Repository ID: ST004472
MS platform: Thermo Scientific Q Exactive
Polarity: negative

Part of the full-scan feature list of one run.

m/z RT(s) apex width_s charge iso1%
185.082 555 4.4e4 27 - -
376.958 555 4.2e4 14 - -
311.912 555 4.2e4 13 - -
127.040 555 4.1e4 114 - -
105.960 555 4.1e4 40 - -
200.048 556 3.9e5 14 1 11
165.006 556 2.3e5 11 - -
72.009 556 2.1e5 14 - -
334.152 556 1.2e5 14 - -
330.919 556 1.1e5 15 - -
117.928 556 1.0e5 52 - -
409.091 556 1.0e5 14 - -
348.139 556 7.4e4 14 - -
338.037 556 6.6e4 15 - -
157.051 556 5.7e4 13 - -
427.118 556 5.6e4 18 - -
94.925 557 3.8e5 15 - -
171.139 557 3.3e5 275 - -
148.040 557 1.7e5 30 - -
99.926 557 9.0e4 56 - -
262.048 557 8.8e4 21 - -
213.186 557 7.9e4 131 - -
538.192 557 6.6e4 15 - -
258.921 557 6.0e4 18 - -
378.214 557 5.8e4 14 - -
550.148 557 5.6e4 10 - -
284.096 557 5.5e4 15 - -
148.970 557 4.8e4 23 - -
332.916 557 4.6e4 14 - -
123.946 557 4.4e4 20 - -
100.933 557 4.3e4 8 - -
340.033 559 2.0e5 20 - -
146.061 559 1.5e5 21 - -
227.201 559 1.1e5 142 - -
306.083 559 1.1e5 27 - -
158.061 559 9.4e4 35 - -
262.022 559 8.2e4 15 - -
447.087 559 7.3e4 11 - -
148.906 559 6.5e4 102 - -
279.989 559 5.9e4 13 - -
153.868 559 5.4e4 14 - -
411.141 559 4.4e4 14 - -
101.061 560 3.9e5 59 - -
118.066 560 2.7e5 20 - -
199.170 560 2.4e5 162 - -
249.049 560 1.9e5 17 - -
157.087 560 1.2e5 118 - -
171.102 560 1.1e5 122 - -
216.087 560 1.0e5 8 - -
342.029 560 9.1e4 21 - -
218.006 560 7.6e4 48 - -
192.030 560 7.3e4 15 - -
235.061 560 6.6e4 38 - -
367.106 560 5.8e4 10 - -
238.004 560 5.1e4 13 - -
124.905 560 5.1e4 8 - -
425.123 560 5.0e4 18 - -
130.051 560 4.4e4 20 - -
159.066 560 4.2e4 15 - -
143.107 562 3.6e5 283 - -
204.064 562 3.5e5 20 - -
109.040 562 3.5e5 55 - -
164.048 562 1.7e5 13 - -
209.949 562 1.6e5 8 - -
248.054 562 1.4e5 18 - -
164.049 562 9.1e4 21 - -
265.075 562 8.9e4 117 - -
286.067 562 8.5e4 25 - -
210.040 562 8.3e4 11 - -
164.036 562 8.3e4 11 - -
216.051 562 8.1e4 8 - -
433.135 562 6.6e4 13 - -
391.125 562 6.3e4 14 - -
121.014 562 5.4e4 93 - -
328.078 562 5.3e4 23 - -
136.893 562 5.0e4 10 - -
221.800 562 4.8e4 13 - -
331.149 562 4.5e4 10 - -
141.070 563 7.4e4 20 - -
137.024 563 7.0e4 137 - -
280.050 563 5.8e4 18 - -
211.134 563 4.7e4 23 - -
163.063 563 4.2e4 13 - -
189.070 564 4.5e5 8 1 8
142.020 564 2.6e5 88 - -
88.040 564 2.4e5 4 - -
144.045 564 1.7e5 39 - -
165.055 564 4.1e4 24 - -
146.989 566 5.0e4 24 - -
344.025 566 4.9e4 20 - -
207.077 567 1.5e5 21 - -
190.051 567 1.2e5 21 - -
221.104 567 8.0e4 110 - -
400.054 567 6.4e4 13 - -
128.045 567 5.6e4 21 - -
183.004 567 4.1e4 11 - -
321.080 569 1.8e5 14 - -
334.020 569 1.3e5 13 - -
346.015 569 9.5e4 13 - -
388.184 569 7.9e4 13 - -
385.073 569 7.7e4 11 - -
166.014 569 5.3e4 58 - -
243.103 569 4.8e4 24 - -
437.506 569 4.3e4 7 - -
256.006 569 4.2e4 20 - -
300.106 570 3.1e5 11 - -
445.199 570 2.8e5 9 1 19
267.094 570 2.1e5 11 - -
459.195 570 1.4e5 9 1 31
405.164 570 9.5e4 10 - -
336.018 570 8.2e4 13 - -
444.203 570 7.2e4 9 - -
204.099 570 6.7e4 11 - -
282.096 570 5.3e4 11 - -
436.922 570 5.1e4 6 - -
361.039 570 4.9e4 11 - -
124.984 571 2.6e5 13 - -
318.028 571 2.2e5 11 - -
201.124 571 1.5e5 9 - -
240.085 571 1.0e5 11 - -
140.963 571 8.0e4 9 - -
218.067 571 6.0e4 8 - -
253.952 571 4.9e4 20 - -
240.075 571 4.8e4 10 - -
298.044 573 7.6e4 11 - -
307.112 573 6.0e4 21 - -
322.088 573 4.9e4 8 - -
382.109 573 4.8e4 13 - -
223.020 573 4.7e4 17 - -
187.107 573 4.2e4 150 - -
181.073 574 3.5e5 11 - -
164.003 574 3.4e5 15 - -
233.064 576 1.9e5 42 - -
260.083 576 1.4e5 35 - -
119.035 576 1.0e5 34 - -
163.040 576 5.7e4 10 - -
156.965 576 4.5e4 18 - -
132.982 576 4.4e4 9 - -
143.991 576 4.1e4 14 - -
162.056 577 7.4e4 24 - -
242.078 580 2.6e5 10 1 21
194.046 580 1.6e5 10 - -
85.029 580 9.7e4 156 - -
169.087 580 8.3e4 121 - -
136.991 580 6.2e4 166 - -
196.025 580 5.2e4 13 - -
411.107 580 4.9e4 14 - -
197.087 580 4.3e4 15 - -
110.036 580 4.3e4 15 - -
317.148 581 2.5e5 14 1 13
130.064 581 1.9e5 7 - -
295.166 581 1.3e5 10 - -
226.013 581 1.1e5 25 - -
227.074 581 9.8e4 14 - -
171.831 581 6.3e4 10 - -
356.138 581 5.7e4 8 - -
130.052 581 5.2e4 15 - -
216.087 581 5.2e4 11 - -
71.049 581 4.1e4 8 - -
306.049 583 3.6e5 15 1 9
131.042 583 2.8e5 22 - -
445.199 583 2.3e5 7 - -
244.099 583 2.0e5 14 - -
228.064 583 1.6e5 19 - -
364.124 583 1.2e5 22 - -
281.249 583 1.1e5 11 - -
242.151 583 1.0e5 10 - -
512.286 583 8.1e4 8 - -
382.117 583 7.4e4 10 - -
99.045 583 6.5e4 8 - -
278.055 583 6.4e4 7 - -
219.101 584 3.5e5 11 - -
147.031 584 1.5e5 42 - -
371.180 584 1.4e5 7 - -
214.069 584 1.4e5 15 - -
430.223 584 1.2e5 12 - -
223.798 584 1.1e5 21 - -
95.980 584 9.7e4 44 - -
74.962 584 7.0e4 21 - -
125.097 584 4.2e4 25 - -
113.061 585 2.6e5 15 - -
409.147 585 2.6e5 12 - -
167.836 585 2.4e5 17 - -
359.150 585 2.1e5 15 - -
299.138 585 1.5e5 11 - -
317.139 585 1.1e5 17 - -
436.240 585 9.7e4 6 - -
285.157 585 9.5e4 6 - -
166.064 585 9.4e4 11 - -
385.073 585 7.5e4 8 - -
138.860 585 7.2e4 7 - -
289.080 585 7.0e4 7 - -
189.954 585 7.0e4 25 - -
353.078 585 6.2e4 11 - -
377.123 587 3.1e5 11 1 22
169.833 587 2.0e5 14 - -
190.042 587 1.7e5 11 - -
448.196 587 1.1e5 10 - -
323.156 587 1.0e5 12 - -
175.001 587 9.0e4 21 - -
122.024 587 6.7e4 17 - -
157.050 587 6.4e4 7 - -
112.077 587 6.2e4 8 - -
274.096 587 5.6e4 10 - -
228.038 587 5.6e4 12 - -
170.080 588 3.5e5 17 - -
76.970 588 2.1e5 67 - -
191.034 588 1.6e5 39 - -
250.111 588 1.5e5 17 - -
308.044 588 1.4e5 17 - -
212.834 588 1.3e5 20 - -
138.987 588 7.0e4 11 - -
89.035 588 6.2e4 7 - -
283.264 590 3.2e5 135 1 24
173.004 590 1.6e5 24 - -
236.105 590 1.5e5 25 - -
252.083 590 1.3e5 20 - -
171.832 590 1.0e5 8 - -
222.021 590 7.2e4 15 - -
130.957 590 6.7e4 13 - -
264.032 590 6.7e4 6 - -
145.040 590 6.2e4 28 - -
335.105 590 5.5e4 7 - -
135.894 590 5.4e4 14 - -
128.045 590 4.7e4 28 - -
343.172 591 1.3e5 20 - -
221.800 591 1.3e5 17 - -
214.833 591 1.2e5 15 - -
365.166 591 9.8e4 17 - -
120.020 591 8.6e4 35 - -
225.795 591 8.0e4 20 - -
130.112 591 6.0e4 14 - -
131.034 591 5.4e4 17 - -
241.217 591 5.3e4 41 - -
228.011 591 4.9e4 20 - -
124.906 591 4.2e4 28 - -
276.044 591 4.1e4 11 - -
582.198 592 2.7e5 13 1 30
221.093 592 2.6e5 11 1 17
130.066 592 1.9e5 14 - -
588.219 592 1.8e5 13 1 36
130.109 592 1.5e5 14 - -
190.120 592 8.1e4 28 - -
131.071 592 6.3e4 25 - -
180.926 592 5.8e4 21 - -
157.872 592 5.5e4 10 - -
130.119 592 5.4e4 15 - -
122.024 592 4.8e4 7 - -
585.209 592 4.5e4 11 - -
124.004 592 4.1e4 24 - -
165.055 594 4.3e4 18 - -
186.077 594 4.2e4 39 - -
141.070 595 8.6e4 41 - -
92.928 597 4.1e5 46 - -
243.062 597 8.1e4 10 - -
183.102 597 4.7e4 30 - -
153.922 598 4.1e4 20 - -
157.872 598 4.1e4 6 - -
139.015 599 9.9e4 23 - -
189.953 599 8.1e4 52 - -
122.024 599 4.7e4 7 - -
158.939 601 8.0e4 17 - -
192.041 604 4.3e4 32 - -
138.019 605 3.4e5 300 - -
135.971 605 2.9e5 30 - -
192.958 605 9.9e4 54 - -
152.996 605 7.6e4 8 - -
139.087 605 6.8e4 13 - -
127.001 605 6.4e4 27 - -
189.041 605 6.1e4 25 - -
196.025 607 1.5e5 42 - -
235.072 607 9.9e4 28 - -
123.989 607 9.3e4 18 - -
122.024 607 5.7e4 24 - -
162.019 607 4.6e4 30 - -
172.957 608 3.4e5 53 - -
196.994 608 1.6e5 32 - -
85.999 608 1.1e5 28 - -
132.982 608 9.7e4 16 - -
176.981 608 7.5e4 27 - -
256.995 608 6.8e4 10 - -
232.979 608 6.8e4 20 - -
299.006 608 6.4e4 20 - -
95.025 609 2.4e5 127 - -
130.051 609 1.0e5 7 - -
221.030 609 5.8e4 16 - -
236.992 609 4.4e4 20 - -
246.981 609 4.4e4 21 - -
224.165 611 4.0e5 37 - -
154.947 611 1.8e5 46 - -
200.023 611 9.5e4 41 - -
140.964 611 8.4e4 13 - -
88.997 611 6.0e4 28 - -
165.022 611 5.9e4 10 - -
159.066 611 5.8e4 49 - -
152.035 611 5.2e4 28 - -
124.051 611 4.7e4 10 - -
219.007 611 4.7e4 25 - -
167.071 611 4.4e4 20 - -
180.926 611 4.1e4 6 - -
87.020 612 1.4e5 45 - -
219.077 612 1.3e5 27 - -
210.931 612 7.6e4 45 - -
161.035 612 6.7e4 41 - -
145.050 612 6.7e4 30 - -
84.009 612 6.3e4 16 - -
213.015 612 5.5e4 30 - -
89.051 612 5.5e4 36 - -
193.910 612 4.9e4 17 - -
74.024 614 1.6e5 27 - -
137.024 614 8.4e4 138 - -
105.979 614 7.0e4 27 - -
190.121 614 6.7e4 20 - -
236.971 614 5.9e4 27 - -
171.831 614 5.2e4 15 - -
196.073 614 4.5e4 18 - -
328.069 615 1.0e5 22 - -
254.143 615 9.5e4 10 - -
423.286 615 9.0e4 13 - -
235.181 615 8.5e4 14 - -
248.054 615 8.1e4 10 - -
267.090 615 7.7e4 36 - -
264.032 615 6.3e4 19 - -
425.175 615 6.1e4 15 - -
170.082 615 5.6e4 22 - -
251.161 615 5.5e4 8 - -
327.181 615 4.9e4 25 - -
343.172 616 4.1e5 15 - -
168.066 616 3.8e5 27 - -
188.046 616 3.3e5 18 - -
317.139 616 2.3e5 17 - -
377.122 616 2.3e5 11 - -
246.066 616 2.3e5 25 - -
414.246 616 2.1e5 11 - -
286.088 616 2.1e5 18 - -
215.065 616 2.0e5 18 - -
167.836 616 2.0e5 15 - -
119.035 616 1.9e5 51 - -
233.056 616 1.8e5 18 - -
228.064 616 1.6e5 18 - -
150.056 616 1.5e5 29 - -
314.155 616 1.5e5 15 - -
299.138 616 1.4e5 14 - -
365.167 616 1.4e5 12 - -
136.861 616 9.3e4 19 - -
254.076 616 8.0e4 8 - -
370.079 616 7.9e4 21 - -
171.832 616 7.3e4 8 - -
89.051 616 5.7e4 17 - -
306.049 618 3.3e5 15 - -
336.148 618 2.6e5 17 - -
169.833 618 1.7e5 14 - -
338.164 618 1.5e5 17 - -
227.075 618 1.3e5 15 - -
323.156 618 1.1e5 15 - -
448.196 618 1.0e5 10 - -
227.056 618 9.2e4 11 - -
136.040 618 8.2e4 28 - -
355.093 618 6.8e4 8 - -
166.064 618 6.1e4 11 - -
252.108 618 6.1e4 14 - -
359.150 619 3.8e5 14 1 23
136.863 619 3.7e5 18 - -
170.080 619 2.9e5 18 - -
430.223 619 2.7e5 11 - -
155.874 619 1.6e5 48 - -
224.803 619 1.6e5 18 - -
214.069 619 1.4e5 18 - -
221.154 619 1.4e5 10 - -
252.083 619 1.2e5 21 - -
251.111 619 1.0e5 10 - -
121.014 619 1.0e5 20 - -
512.225 619 9.1e4 12 - -
221.018 619 8.6e4 10 - -
157.872 619 8.1e4 29 - -
150.002 619 7.3e4 37 - -
304.052 619 6.9e4 10 - -
382.117 619 5.8e4 8 - -
335.105 619 5.6e4 12 - -
251.101 619 5.5e4 6 - -
284.153 619 5.5e4 8 - -
246.028 619 5.0e4 11 - -
214.833 619 4.9e4 29 - -
93.046 621 4.3e5 8 - -
146.908 621 2.7e5 22 - -
128.072 621 2.6e5 35 - -
269.121 621 1.6e5 17 1 21
308.044 621 1.5e5 14 - -
288.085 621 1.2e5 17 - -
190.042 621 1.2e5 7 - -
120.016 621 1.1e5 65 - -
294.093 621 1.1e5 12 - -
265.075 621 9.3e4 38 - -
344.175 621 7.9e4 7 - -
399.142 621 6.9e4 17 - -
215.015 621 6.6e4 22 - -
379.117 621 6.6e4 10 - -
180.037 621 6.6e4 21 - -
76.012 621 6.3e4 7 - -
198.954 621 5.8e4 34 - -
